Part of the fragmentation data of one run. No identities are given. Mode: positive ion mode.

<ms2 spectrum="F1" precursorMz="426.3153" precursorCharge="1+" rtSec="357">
<mass_to_charge>355.2576 373.2679 105.0685 145.0993 95.0842 159.1147 107.0839 81.0686 93.0685 119.0838</mass_to_charge>
<intensity>100 68 12 12 11 10 10 10 10 9</intensity>
</ms2>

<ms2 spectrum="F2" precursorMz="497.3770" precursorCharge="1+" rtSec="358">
<mass_to_charge>149.0940 189.1246 81.0687 175.1091 109.0996 425.3354 165.0887 93.0685 95.0842 69.0690</mass_to_charge>
<intensity>100 56 17 14 13 13 12 11 11 10</intensity>
</ms2>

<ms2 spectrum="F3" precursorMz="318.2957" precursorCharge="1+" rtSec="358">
<mass_to_charge>318.2955 256.2596 88.0744 70.0642 102.0898 57.0693 71.0845 212.2339 58.0645 55.0537</mass_to_charge>
<intensity>100 41 22 14 13 8 3 2 2 1</intensity>
</ms2>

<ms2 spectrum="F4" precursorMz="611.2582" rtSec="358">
<mass_to_charge>478.2549 126.0201 514.2753 335.2317 460.2447 496.2654 208.0606 531.3018 317.2215 227.1398</mass_to_charge>
<intensity>100 70 66 56 40 28 21 18 17 15</intensity>
</ms2>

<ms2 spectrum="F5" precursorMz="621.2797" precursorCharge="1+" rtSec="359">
<mass_to_charge>621.2786 301.1500 180.0991 148.0736 603.2698 289.1520 429.1819 414.1726 229.1301 428.1748</mass_to_charge>
<intensity>100 51 39 37 35 28 23 21 18 18</intensity>
</ms2>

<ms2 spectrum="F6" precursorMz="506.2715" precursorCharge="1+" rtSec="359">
<mass_to_charge>355.2576 373.2678 105.0684 213.1605 145.0990 119.0839 95.0842 107.0839 133.0994 81.0687</mass_to_charge>
<intensity>100 88 11 11 11 11 11 11 10 9</intensity>
</ms2>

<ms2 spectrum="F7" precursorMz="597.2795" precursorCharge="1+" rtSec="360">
<mass_to_charge>464.2760 180.0993 126.0202 181.1028 482.2863 304.1687 201.1610 303.1656 81.0687 95.0842</mass_to_charge>
<intensity>100 61 45 30 18 14 11 10 9 8</intensity>
</ms2>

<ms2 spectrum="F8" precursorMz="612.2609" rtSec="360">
<mass_to_charge>126.0201 479.2585 478.2552 462.2601 515.2789 335.2314 336.2349 514.2758 461.2476 208.0609</mass_to_charge>
<intensity>100 57 48 44 37 29 28 27 27 24</intensity>
</ms2>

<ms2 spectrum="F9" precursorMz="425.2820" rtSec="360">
<mass_to_charge>372.2556 371.2521 353.2421 354.2453 95.0841 93.0686 336.2348 159.1144 335.2313 81.0687</mass_to_charge>
<intensity>100 65 35 34 17 13 11 10 10 9</intensity>
</ms2>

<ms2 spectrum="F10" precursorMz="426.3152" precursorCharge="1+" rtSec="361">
<mass_to_charge>373.2679 355.2579 107.0841 119.0840 147.1148 133.0994 145.0992 105.0685 161.1303 159.1147</mass_to_charge>
<intensity>100 61 16 15 15 12 12 12 11 10</intensity>
</ms2>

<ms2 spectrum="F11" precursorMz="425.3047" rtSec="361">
<mass_to_charge>372.2559 371.2523 354.2455 353.2424 425.2994 95.0843 336.2356 107.0840 81.0688 145.0993</mass_to_charge>
<intensity>100 62 34 28 13 13 12 12 11 11</intensity>
</ms2>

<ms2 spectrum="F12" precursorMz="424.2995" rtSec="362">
<mass_to_charge>371.2524 353.2421 424.3002 335.2326 389.2629 159.1148 119.0841 145.0992 107.0843 95.0842</mass_to_charge>
<intensity>100 35 16 11 8 7 6 6 5 5</intensity>
</ms2>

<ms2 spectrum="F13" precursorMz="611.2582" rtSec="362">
<mass_to_charge>478.2556 126.0203 514.2762 335.2322 460.2450 496.2660 208.0610 531.3029 317.2218 227.1399</mass_to_charge>
<intensity>100 73 66 53 42 28 21 21 18 18</intensity>
</ms2>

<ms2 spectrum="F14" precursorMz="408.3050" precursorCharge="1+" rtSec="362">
<mass_to_charge>355.2576 373.2681 107.0840 145.0991 105.0683 81.0687 159.1146 119.0839 213.1604 95.0842</mass_to_charge>
<intensity>100 59 14 13 12 12 11 11 11 10</intensity>
</ms2>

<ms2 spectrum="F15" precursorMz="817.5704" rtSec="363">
<mass_to_charge>373.2679 355.2576 107.0839 145.0992 105.0684 119.0838 159.1145 147.1147 133.0994 95.0841</mass_to_charge>
<intensity>100 74 13 13 12 12 11 11 11 10</intensity>
</ms2>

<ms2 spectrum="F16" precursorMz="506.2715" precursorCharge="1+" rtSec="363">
<mass_to_charge>355.2577 373.2679 107.0840 145.0991 95.0841 213.1606 105.0684 159.1148 119.0839 81.0687</mass_to_charge>
<intensity>100 86 11 11 11 11 11 10 10 9</intensity>
</ms2>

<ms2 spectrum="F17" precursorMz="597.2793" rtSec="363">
<mass_to_charge>464.2760 180.0994 181.1029 126.0202 304.1690 482.2862 303.1657 215.1762 201.1612 124.0740</mass_to_charge>
<intensity>100 98 49 47 20 17 15 12 11 11</intensity>
</ms2>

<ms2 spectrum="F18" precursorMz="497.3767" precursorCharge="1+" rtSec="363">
<mass_to_charge>149.0940 189.1248 81.0687 165.0886 175.1093 109.0997 425.3350 93.0684 115.0738 95.0841</mass_to_charge>
<intensity>100 54 18 14 13 12 10 9 9 9</intensity>
</ms2>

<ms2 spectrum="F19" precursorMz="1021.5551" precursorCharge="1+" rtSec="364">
<mass_to_charge>462.2607 498.2813 126.0202 337.2476 533.3185 516.2921 480.2714 319.2372 209.1296 227.1402</mass_to_charge>
<intensity>100 80 74 55 49 45 38 28 27 18</intensity>
</ms2>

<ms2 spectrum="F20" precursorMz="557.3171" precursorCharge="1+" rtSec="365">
<mass_to_charge>85.0272 557.3175 60.0801 79.0530 335.2162 93.0686 144.0999 84.0796 130.0842 122.0254</mass_to_charge>
<intensity>100 98 12 10 10 9 8 8 8 7</intensity>
</ms2>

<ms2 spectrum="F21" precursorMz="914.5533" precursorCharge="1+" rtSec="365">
<mass_to_charge>355.2576 373.2676 408.3043 426.3142 159.1146 145.0991 107.0839 213.1604 147.1149 105.0683</mass_to_charge>
<intensity>100 82 24 11 10 9 9 9 9 8</intensity>
</ms2>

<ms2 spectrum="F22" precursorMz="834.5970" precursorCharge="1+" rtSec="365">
<mass_to_charge>355.2575 373.2677 426.3149 145.0990 107.0840 391.2778 213.1608 159.1145 199.1454 147.1145</mass_to_charge>
<intensity>100 75 31 9 9 8 8 8 7 7</intensity>
</ms2>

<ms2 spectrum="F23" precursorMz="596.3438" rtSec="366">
<mass_to_charge>180.0993 181.1027 303.1658 124.0740 304.1690 138.0894 462.2604 126.0200 120.0790 305.1799</mass_to_charge>
<intensity>100 25 24 13 11 6 4 4 4 4</intensity>
</ms2>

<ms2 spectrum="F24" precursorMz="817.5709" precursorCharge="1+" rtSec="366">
<mass_to_charge>355.2576 373.2677 145.0993 95.0841 159.1143 105.0684 81.0687 213.1607 107.0840 147.1143</mass_to_charge>
<intensity>100 79 10 10 9 9 9 9 8 8</intensity>
</ms2>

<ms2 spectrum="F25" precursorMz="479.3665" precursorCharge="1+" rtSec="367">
<mass_to_charge>149.0940 189.1247 165.0887 81.0688 175.1092 109.0995 95.0842 121.0997 203.1406 93.0685</mass_to_charge>
<intensity>100 42 18 14 10 9 8 8 7 7</intensity>
</ms2>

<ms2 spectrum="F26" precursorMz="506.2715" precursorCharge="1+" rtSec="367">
<mass_to_charge>355.2577 373.2679 119.0838 105.0684 159.1147 107.0840 145.0991 81.0687 95.0842 213.1607</mass_to_charge>
<intensity>100 87 13 13 12 12 12 12 10 10</intensity>
</ms2>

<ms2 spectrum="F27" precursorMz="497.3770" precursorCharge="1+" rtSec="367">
<mass_to_charge>149.0940 189.1247 115.0738 81.0687 165.0888 153.1253 425.3354 109.0997 71.0482 175.1094</mass_to_charge>
<intensity>100 50 23 15 13 13 12 12 11 11</intensity>
</ms2>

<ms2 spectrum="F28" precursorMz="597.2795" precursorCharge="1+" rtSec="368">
<mass_to_charge>464.2759 180.0993 126.0202 482.2859 181.1028 208.0609 201.1610 107.0841 215.1766 135.1153</mass_to_charge>
<intensity>100 64 47 19 16 11 10 10 9 8</intensity>
</ms2>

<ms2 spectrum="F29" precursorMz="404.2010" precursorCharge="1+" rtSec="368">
<mass_to_charge>105.0684 121.0631 93.0685 69.0326 129.0528 147.0630 83.0479 85.0271 267.1187 111.0425</mass_to_charge>
<intensity>100 39 18 14 5 5 5 5 4 4</intensity>
</ms2>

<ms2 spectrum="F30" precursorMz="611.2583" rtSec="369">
<mass_to_charge>478.2549 126.0201 514.2755 335.2316 460.2442 496.2654 208.0607 531.3019 317.2216 227.1399</mass_to_charge>
<intensity>100 76 65 61 40 26 24 22 19 16</intensity>
</ms2>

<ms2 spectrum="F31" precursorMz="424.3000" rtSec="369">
<mass_to_charge>371.2522 353.2417 406.2594 389.2622 335.2323 107.0841 95.0843 93.0685 119.0838 145.0991</mass_to_charge>
<intensity>100 46 21 18 16 15 14 14 13 12</intensity>
</ms2>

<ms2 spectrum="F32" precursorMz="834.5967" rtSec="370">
<mass_to_charge>355.2577 373.2677 426.3146 337.2475 159.1147 462.2616 105.0684 145.0997 107.0839 81.0686</mass_to_charge>
<intensity>100 84 28 15 12 11 11 11 11 10</intensity>
</ms2>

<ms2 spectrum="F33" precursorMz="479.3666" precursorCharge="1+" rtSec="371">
<mass_to_charge>149.0940 189.1246 165.0889 81.0687 203.1401 175.1091 93.0687 95.0842 109.0995 121.0998</mass_to_charge>
<intensity>100 42 11 10 9 9 8 8 7 7</intensity>
</ms2>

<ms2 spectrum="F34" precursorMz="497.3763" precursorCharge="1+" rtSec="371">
<mass_to_charge>149.0939 189.1246 81.0687 165.0887 175.1095 425.3351 109.0996 93.0687 203.1404 95.0842</mass_to_charge>
<intensity>100 52 15 14 13 11 9 9 8 8</intensity>
</ms2>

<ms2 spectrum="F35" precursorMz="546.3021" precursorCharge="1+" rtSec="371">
<mass_to_charge>413.2985 466.3458 395.2883 145.0991 159.1146 95.0842 81.0688 173.1299 97.0997 105.0684</mass_to_charge>
<intensity>100 47 37 11 11 10 9 8 8 8</intensity>
</ms2>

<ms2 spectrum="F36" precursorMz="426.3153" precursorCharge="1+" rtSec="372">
<mass_to_charge>355.2576 373.2676 145.0991 213.1607 159.1145 119.0838 107.0839 81.0688 105.0684 133.0992</mass_to_charge>
<intensity>100 57 11 11 11 10 9 8 8 8</intensity>
</ms2>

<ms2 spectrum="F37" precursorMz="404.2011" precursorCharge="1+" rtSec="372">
<mass_to_charge>105.0684 121.0631 93.0686 69.0326 129.0528 147.0631 267.1187 83.0479 85.0272 387.1743</mass_to_charge>
<intensity>100 41 18 15 6 6 5 5 4 4</intensity>
</ms2>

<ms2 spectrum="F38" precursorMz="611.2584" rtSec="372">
<mass_to_charge>478.2552 126.0202 514.2759 335.2319 460.2449 496.2657 531.3019 208.0609 317.2222 227.1399</mass_to_charge>
<intensity>100 79 65 57 45 27 23 19 18 16</intensity>
</ms2>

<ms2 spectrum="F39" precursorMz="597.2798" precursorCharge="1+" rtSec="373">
<mass_to_charge>464.2763 126.0203 180.0995 482.2875 201.1608 81.0687 339.2623 121.0994 208.0612 215.1766</mass_to_charge>
<intensity>100 44 25 17 12 10 9 9 9 9</intensity>
</ms2>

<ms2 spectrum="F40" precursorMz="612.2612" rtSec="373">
<mass_to_charge>126.0202 479.2587 478.2559 515.2797 336.2350 335.2318 514.2770 461.2481 462.2604 208.0610</mass_to_charge>
<intensity>100 65 48 45 34 31 29 29 29 24</intensity>
</ms2>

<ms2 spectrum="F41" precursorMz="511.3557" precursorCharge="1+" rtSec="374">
<mass_to_charge>179.0677 165.0886 81.0686 109.0996 95.0839 69.0688 439.3156 151.0734 107.0840 203.1033</mass_to_charge>
<intensity>100 97 60 48 45 33 26 24 22 20</intensity>
</ms2>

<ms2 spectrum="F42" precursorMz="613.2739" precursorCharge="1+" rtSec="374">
<mass_to_charge>462.2602 126.0202 480.2705 498.2808 337.2473 209.1292 516.2908 319.2369 227.1398 199.1453</mass_to_charge>
<intensity>100 66 57 46 38 20 19 19 17 14</intensity>
</ms2>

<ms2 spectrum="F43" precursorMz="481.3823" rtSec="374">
<mass_to_charge>149.0940 189.1247 75.0252 175.1092 203.1400 301.1496 409.3411 428.2909 289.1506 81.0688</mass_to_charge>
<intensity>100 97 27 26 25 22 22 22 19 19</intensity>
</ms2>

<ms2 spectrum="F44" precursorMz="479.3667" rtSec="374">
<mass_to_charge>149.0940 189.1248 175.1090 81.0687 121.0993 109.0997 95.0841 203.1398 165.0891 93.0686</mass_to_charge>
<intensity>100 43 12 9 8 7 6 6 6 6</intensity>
</ms2>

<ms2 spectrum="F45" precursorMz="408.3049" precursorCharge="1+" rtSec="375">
<mass_to_charge>355.2578 373.2679 81.0687 95.0842 119.0837 145.0990 105.0684 159.1145 93.0685 213.1611</mass_to_charge>
<intensity>100 43 18 17 13 12 11 11 10 9</intensity>
</ms2>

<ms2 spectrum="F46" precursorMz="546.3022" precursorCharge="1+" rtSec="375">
<mass_to_charge>413.2986 466.3458 395.2880 159.1143 145.0992 105.0685 97.0998 81.0688 119.0838 157.0990</mass_to_charge>
<intensity>100 52 41 13 9 8 8 8 7 7</intensity>
</ms2>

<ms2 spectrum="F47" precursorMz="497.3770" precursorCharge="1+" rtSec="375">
<mass_to_charge>149.0940 189.1247 175.1093 81.0686 425.3369 109.0999 165.0885 95.0841 93.0685 203.1399</mass_to_charge>
<intensity>100 49 16 14 13 11 11 9 9 7</intensity>
</ms2>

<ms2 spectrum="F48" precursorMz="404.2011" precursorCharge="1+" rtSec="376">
<mass_to_charge>105.0684 121.0630 93.0685 69.0326 147.0628 129.0530 83.0479 267.1184 387.1758 57.0328</mass_to_charge>
<intensity>100 38 21 14 6 5 5 5 4 4</intensity>
</ms2>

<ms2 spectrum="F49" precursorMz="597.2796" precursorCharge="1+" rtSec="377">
<mass_to_charge>464.2760 126.0201 180.0994 482.2851 201.1608 147.1144 107.0838 81.0687 119.0837 208.0608</mass_to_charge>
<intensity>100 41 19 16 14 10 10 9 9 9</intensity>
</ms2>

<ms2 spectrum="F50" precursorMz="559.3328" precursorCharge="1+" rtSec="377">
<mass_to_charge>559.3329 85.0271 95.0843 81.0686 60.0800 109.0995 337.2324 67.0533 69.0689 84.0794</mass_to_charge>
<intensity>100 84 15 14 11 9 9 9 8 7</intensity>
</ms2>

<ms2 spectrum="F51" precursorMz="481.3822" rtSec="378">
<mass_to_charge>149.0939 189.1246 427.3506 175.1090 409.3393 203.1399 81.0686 95.0843 174.1013 121.0994</mass_to_charge>
<intensity>100 71 20 18 16 16 15 10 9 9</intensity>
</ms2>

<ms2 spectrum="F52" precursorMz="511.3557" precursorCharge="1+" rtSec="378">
<mass_to_charge>165.0886 179.0678 81.0687 109.0995 95.0841 439.3142 69.0689 205.1199 115.0738 93.0685</mass_to_charge>
<intensity>100 72 51 35 33 30 25 22 22 21</intensity>
</ms2>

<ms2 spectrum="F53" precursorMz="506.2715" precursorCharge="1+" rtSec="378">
<mass_to_charge>373.2677 355.2575 107.0839 95.0841 81.0686 119.0839 145.0992 105.0682 159.1139 133.0992</mass_to_charge>
<intensity>100 97 15 15 13 13 13 12 12 12</intensity>
</ms2>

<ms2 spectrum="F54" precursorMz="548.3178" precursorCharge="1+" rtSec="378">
<mass_to_charge>415.3142 397.3037 95.0841 145.0990 107.0839 81.0688 159.1144 93.0684 119.0841 105.0683</mass_to_charge>
<intensity>100 87 21 17 15 15 14 13 13 12</intensity>
</ms2>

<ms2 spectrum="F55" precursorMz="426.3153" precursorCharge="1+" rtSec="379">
<mass_to_charge>355.2577 373.2677 213.1604 119.0839 145.0991 159.1146 81.0687 95.0842 105.0685 147.1147</mass_to_charge>
<intensity>100 60 11 10 10 9 8 8 8 8</intensity>
</ms2>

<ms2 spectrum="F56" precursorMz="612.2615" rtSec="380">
<mass_to_charge>126.0202 479.2586 478.2553 515.2786 514.2754 336.2354 335.2321 208.0608 461.2475 497.2678</mass_to_charge>
<intensity>100 64 53 42 37 32 29 26 26 19</intensity>
</ms2>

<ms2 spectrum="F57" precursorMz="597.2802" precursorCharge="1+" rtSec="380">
<mass_to_charge>464.2764 126.0202 482.2872 180.0994 201.1608 339.2635 107.0842 208.0605 215.1763 135.1148</mass_to_charge>
<intensity>100 39 18 15 13 10 9 9 8 8</intensity>
</ms2>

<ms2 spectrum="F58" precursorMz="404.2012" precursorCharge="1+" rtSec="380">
<mass_to_charge>105.0684 121.0631 93.0686 69.0326 129.0527 147.0631 83.0479 267.1178 85.0270 111.0424</mass_to_charge>
<intensity>100 40 18 13 5 5 5 5 4 4</intensity>
</ms2>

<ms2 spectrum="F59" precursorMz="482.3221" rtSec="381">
<mass_to_charge>75.0252 149.0940 189.1247 428.2931 446.3031 92.0517 81.0687 150.0974 190.1286 337.2463</mass_to_charge>
<intensity>100 89 52 43 27 26 22 19 19 18</intensity>
</ms2>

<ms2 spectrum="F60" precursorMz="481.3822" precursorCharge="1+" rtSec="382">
<mass_to_charge>149.0940 189.1249 427.3518 81.0687 95.0843 175.1096 409.3396 203.1406 121.0994 93.0686</mass_to_charge>
<intensity>100 76 19 18 16 15 15 14 9 8</intensity>
</ms2>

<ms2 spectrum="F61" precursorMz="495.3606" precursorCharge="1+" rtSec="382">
<mass_to_charge>165.0887 81.0687 95.0842 109.0995 149.0938 441.3282 69.0689 205.1199 423.3181 189.1246</mass_to_charge>
<intensity>100 38 28 26 25 24 20 16 14 14</intensity>
</ms2>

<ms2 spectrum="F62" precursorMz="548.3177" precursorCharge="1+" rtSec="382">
<mass_to_charge>397.3039 415.3144 95.0841 145.0993 159.1148 107.0839 81.0687 119.0837 105.0684 133.0994</mass_to_charge>
<intensity>100 94 15 15 13 12 12 12 11 10</intensity>
</ms2>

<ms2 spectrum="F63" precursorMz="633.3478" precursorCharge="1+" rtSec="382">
<mass_to_charge>633.3472 85.0272 91.0529 67.0533 60.0801 79.0531 144.0997 93.0686 84.0795 105.0685</mass_to_charge>
<intensity>100 72 17 14 13 12 9 9 8 8</intensity>
</ms2>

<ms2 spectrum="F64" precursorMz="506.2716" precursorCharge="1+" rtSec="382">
<mass_to_charge>355.2577 373.2679 119.0840 107.0840 81.0688 95.0841 213.1607 145.0988 105.0683 159.1145</mass_to_charge>
<intensity>100 79 16 15 14 13 11 11 11 11</intensity>
</ms2>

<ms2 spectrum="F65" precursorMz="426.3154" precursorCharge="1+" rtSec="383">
<mass_to_charge>355.2576 373.2679 107.0840 145.0992 119.0839 105.0684 159.1149 81.0687 133.0993 93.0685</mass_to_charge>
<intensity>100 61 11 9 9 9 9 8 8 8</intensity>
</ms2>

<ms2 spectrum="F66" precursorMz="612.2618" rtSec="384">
<mass_to_charge>126.0202 479.2583 478.2554 515.2789 336.2352 335.2320 461.2477 514.2758 208.0610 460.2437</mass_to_charge>
<intensity>100 63 49 45 38 33 29 29 25 20</intensity>
</ms2>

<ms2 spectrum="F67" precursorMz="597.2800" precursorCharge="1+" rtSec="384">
<mass_to_charge>464.2761 126.0202 482.2861 201.1610 180.0989 215.1754 81.0687 147.1148 339.2641 95.0842</mass_to_charge>
<intensity>100 41 20 13 12 10 9 9 8 8</intensity>
</ms2>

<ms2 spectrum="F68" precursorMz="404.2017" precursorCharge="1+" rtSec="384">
<mass_to_charge>105.0684 121.0630 93.0686 69.0326 83.0478 85.0271 129.0529 147.0628 387.1753 91.0529</mass_to_charge>
<intensity>100 38 21 14 6 6 6 5 5 5</intensity>
</ms2>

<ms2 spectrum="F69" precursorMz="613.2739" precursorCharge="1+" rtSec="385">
<mass_to_charge>462.2602 126.0202 480.2707 498.2807 337.2475 319.2370 209.1294 516.2910 227.1397 199.1452</mass_to_charge>
<intensity>100 67 59 46 35 20 20 17 15 15</intensity>
</ms2>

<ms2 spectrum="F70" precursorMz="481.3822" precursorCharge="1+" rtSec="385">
<mass_to_charge>149.0940 189.1247 81.0687 175.1092 427.3509 203.1403 95.0843 409.3386 93.0686 174.1012</mass_to_charge>
<intensity>100 70 17 16 15 14 11 8 7 7</intensity>
</ms2>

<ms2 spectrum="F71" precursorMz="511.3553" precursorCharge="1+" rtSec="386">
<mass_to_charge>179.0676 165.0887 81.0687 95.0841 109.0995 107.0841 69.0690 67.0533 439.3122 205.1191</mass_to_charge>
<intensity>100 71 45 37 25 22 22 20 19 17</intensity>
</ms2>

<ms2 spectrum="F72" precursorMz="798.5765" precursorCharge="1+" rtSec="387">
<mass_to_charge>391.2781 309.2531 373.2679 355.2578 145.0991 337.2474 149.1303 215.1759 147.1149 199.1450</mass_to_charge>
<intensity>100 51 42 34 25 13 9 7 7 6</intensity>
</ms2>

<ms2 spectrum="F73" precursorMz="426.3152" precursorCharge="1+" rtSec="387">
<mass_to_charge>355.2576 373.2678 107.0841 213.1607 95.0841 147.1147 159.1146 105.0684 145.0992 119.0837</mass_to_charge>
<intensity>100 59 11 10 10 10 9 9 9 8</intensity>
</ms2>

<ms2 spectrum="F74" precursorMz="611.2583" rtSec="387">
<mass_to_charge>478.2552 126.0202 514.2756 335.2320 460.2441 496.2658 208.0608 531.3033 317.2216 227.1396</mass_to_charge>
<intensity>100 77 64 59 43 30 23 22 17 16</intensity>
</ms2>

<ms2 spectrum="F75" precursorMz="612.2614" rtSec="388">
<mass_to_charge>126.0201 479.2581 478.2555 515.2798 335.2319 462.2611 336.2354 461.2476 514.2771 208.0610</mass_to_charge>
<intensity>100 64 50 48 32 32 30 30 25 24</intensity>
</ms2>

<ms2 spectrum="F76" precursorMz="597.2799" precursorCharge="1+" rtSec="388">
<mass_to_charge>464.2760 126.0202 482.2854 180.0996 201.1610 339.2639 107.0841 133.0994 81.0687 215.1768</mass_to_charge>
<intensity>100 41 16 11 11 11 9 8 8 8</intensity>
</ms2>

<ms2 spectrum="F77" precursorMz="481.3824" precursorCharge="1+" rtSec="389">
<mass_to_charge>149.0940 189.1247 81.0687 427.3504 175.1094 409.3406 95.0842 203.1406 69.0688 109.0997</mass_to_charge>
<intensity>100 62 19 15 13 10 10 10 8 8</intensity>
</ms2>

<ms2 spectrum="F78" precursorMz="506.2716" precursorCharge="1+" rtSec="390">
<mass_to_charge>355.2580 373.2676 107.0840 81.0686 145.0988 95.0844 105.0684 213.1608 159.1143 93.0684</mass_to_charge>
<intensity>100 83 15 14 13 13 13 11 11 10</intensity>
</ms2>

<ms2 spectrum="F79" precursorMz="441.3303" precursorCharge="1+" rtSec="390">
<mass_to_charge>165.0888 441.3302 95.0842 81.0688 109.0998 423.3209 69.0690 149.0940 151.0728 203.1038</mass_to_charge>
<intensity>100 48 46 42 36 34 29 27 25 21</intensity>
</ms2>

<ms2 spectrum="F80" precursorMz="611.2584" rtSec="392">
<mass_to_charge>478.2549 126.0201 514.2755 335.2317 460.2440 496.2651 208.0606 531.3021 317.2216 227.1397</mass_to_charge>
<intensity>100 73 63 56 42 27 22 22 19 14</intensity>
</ms2>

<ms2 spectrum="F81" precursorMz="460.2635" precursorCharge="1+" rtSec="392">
<mass_to_charge>119.0839 135.0786 107.0841 415.2054 69.0326 91.0529 281.1344 165.0887 85.0272</mass_to_charge>
<intensity>100 20 14 8 5 4 4 3 2</intensity>
</ms2>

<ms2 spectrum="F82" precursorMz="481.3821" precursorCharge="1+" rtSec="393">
<mass_to_charge>149.0941 189.1249 175.1094 81.0688 203.1401 427.3531 95.0844 109.0998 409.3421 121.0995</mass_to_charge>
<intensity>100 65 15 13 11 11 9 9 8 7</intensity>
</ms2>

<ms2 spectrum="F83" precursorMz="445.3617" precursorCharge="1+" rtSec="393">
<mass_to_charge>149.0941 189.1248 175.1094 81.0688 121.0996 93.0686 203.1404 95.0842 119.0837 174.1017</mass_to_charge>
<intensity>100 46 11 9 8 7 7 6 6 5</intensity>
</ms2>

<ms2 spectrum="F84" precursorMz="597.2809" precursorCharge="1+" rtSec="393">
<mass_to_charge>464.2759 126.0201 482.2860 201.1605 107.0838 147.1150 339.2632 119.0839 81.0689 208.0610</mass_to_charge>
<intensity>100 40 18 13 10 9 9 8 8 7</intensity>
</ms2>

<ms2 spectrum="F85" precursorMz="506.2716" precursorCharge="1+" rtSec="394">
<mass_to_charge>355.2575 373.2676 81.0687 119.0839 95.0843 105.0683 159.1139 145.0991 107.0839 213.1610</mass_to_charge>
<intensity>100 82 16 16 16 13 12 11 9 9</intensity>
</ms2>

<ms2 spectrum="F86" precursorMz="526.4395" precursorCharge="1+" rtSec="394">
<mass_to_charge>149.0939 189.1246 427.3528 81.0686 109.0995 197.0780 95.0841 341.3004 409.3404 473.3186</mass_to_charge>
<intensity>100 79 30 17 15 15 14 12 12 11</intensity>
</ms2>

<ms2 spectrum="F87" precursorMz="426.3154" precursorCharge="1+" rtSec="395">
<mass_to_charge>355.2575 373.2678 145.0989 107.0840 105.0685 95.0841 159.1146 119.0838 93.0685 147.1147</mass_to_charge>
<intensity>100 65 10 10 10 10 9 9 9 9</intensity>
</ms2>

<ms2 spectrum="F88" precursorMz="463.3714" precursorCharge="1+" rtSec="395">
<mass_to_charge>149.0940 189.1247 175.1093 203.1401 427.3506 81.0687 93.0686 95.0842 121.0993 174.1014</mass_to_charge>
<intensity>100 55 12 11 8 8 7 6 5 5</intensity>
</ms2>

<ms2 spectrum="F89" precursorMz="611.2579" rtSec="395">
<mass_to_charge>478.2555 126.0202 514.2758 335.2316 460.2449 496.2659 208.0612 531.3024 227.1397 317.2212</mass_to_charge>
<intensity>100 72 65 51 38 26 21 16 16 15</intensity>
</ms2>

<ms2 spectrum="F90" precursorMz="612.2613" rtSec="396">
<mass_to_charge>126.0202 479.2584 478.2555 515.2787 335.2313 336.2349 461.2462 497.2707 514.2756 460.2437</mass_to_charge>
<intensity>100 66 60 44 38 38 32 25 25 23</intensity>
</ms2>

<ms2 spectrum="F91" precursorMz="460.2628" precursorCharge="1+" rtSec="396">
<mass_to_charge>119.0839 135.0785 107.0840 415.2047 69.0326 281.1342 91.0529 85.0271</mass_to_charge>
<intensity>100 21 14 9 6 4 3 2</intensity>
</ms2>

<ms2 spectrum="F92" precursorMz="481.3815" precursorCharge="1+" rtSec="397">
<mass_to_charge>149.0939 189.1246 175.1091 81.0687 427.3512 203.1401 95.0843 174.1012 109.0998 121.0992</mass_to_charge>
<intensity>100 65 12 11 10 10 7 7 6 6</intensity>
</ms2>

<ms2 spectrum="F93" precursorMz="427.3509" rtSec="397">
<mass_to_charge>149.0940 189.1247 356.2611 374.2712 427.3517 355.2576 175.1094 81.0686 93.0684 121.0993</mass_to_charge>
<intensity>100 41 19 13 11 10 10 8 7 6</intensity>
</ms2>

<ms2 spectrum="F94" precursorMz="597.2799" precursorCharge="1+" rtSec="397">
<mass_to_charge>464.2760 126.0202 180.0993 482.2857 201.1610 81.0687 95.0841 107.0838 339.2610 161.1300</mass_to_charge>
<intensity>100 38 13 13 10 8 8 8 8 7</intensity>
</ms2>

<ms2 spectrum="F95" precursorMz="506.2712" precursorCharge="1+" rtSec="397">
<mass_to_charge>355.2578 373.2681 105.0685 107.0839 213.1612 145.0990 119.0838 131.0834 95.0842 159.1143</mass_to_charge>
<intensity>100 84 14 14 13 13 13 11 11 10</intensity>
</ms2>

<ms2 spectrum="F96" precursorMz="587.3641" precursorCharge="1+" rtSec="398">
<mass_to_charge>587.3634 85.0272 60.0800 81.0688 365.2630 130.0483 95.0844 67.0533 84.0432 83.0843</mass_to_charge>
<intensity>100 86 11 10 10 9 9 7 6 5</intensity>
</ms2>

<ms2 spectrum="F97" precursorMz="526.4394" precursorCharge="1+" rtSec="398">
<mass_to_charge>149.0940 189.1247 427.3503 197.0781 81.0688 95.0844 409.3422 175.1090 123.1153 69.0690</mass_to_charge>
<intensity>100 70 45 38 18 14 12 10 9 9</intensity>
</ms2>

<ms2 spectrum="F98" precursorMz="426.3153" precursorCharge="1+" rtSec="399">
<mass_to_charge>355.2575 373.2678 119.0838 145.0992 213.1606 107.0839 105.0684 159.1145 95.0842 147.1147</mass_to_charge>
<intensity>100 60 10 10 10 10 9 9 9 9</intensity>
</ms2>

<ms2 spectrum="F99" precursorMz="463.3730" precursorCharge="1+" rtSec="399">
<mass_to_charge>149.0940 189.1247 175.1091 203.1401 427.3512 81.0687 93.0686 121.0994 174.1015 95.0842</mass_to_charge>
<intensity>100 52 11 9 9 8 6 6 5 5</intensity>
</ms2>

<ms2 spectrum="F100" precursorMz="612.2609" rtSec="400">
<mass_to_charge>126.0201 479.2585 478.2555 515.2801 336.2355 335.2310 514.2763 460.2433 461.2478 208.0606</mass_to_charge>
<intensity>100 65 44 38 36 32 29 24 21 19</intensity>
</ms2>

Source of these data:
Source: Mus musculus
Mass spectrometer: Q Exactive
Study: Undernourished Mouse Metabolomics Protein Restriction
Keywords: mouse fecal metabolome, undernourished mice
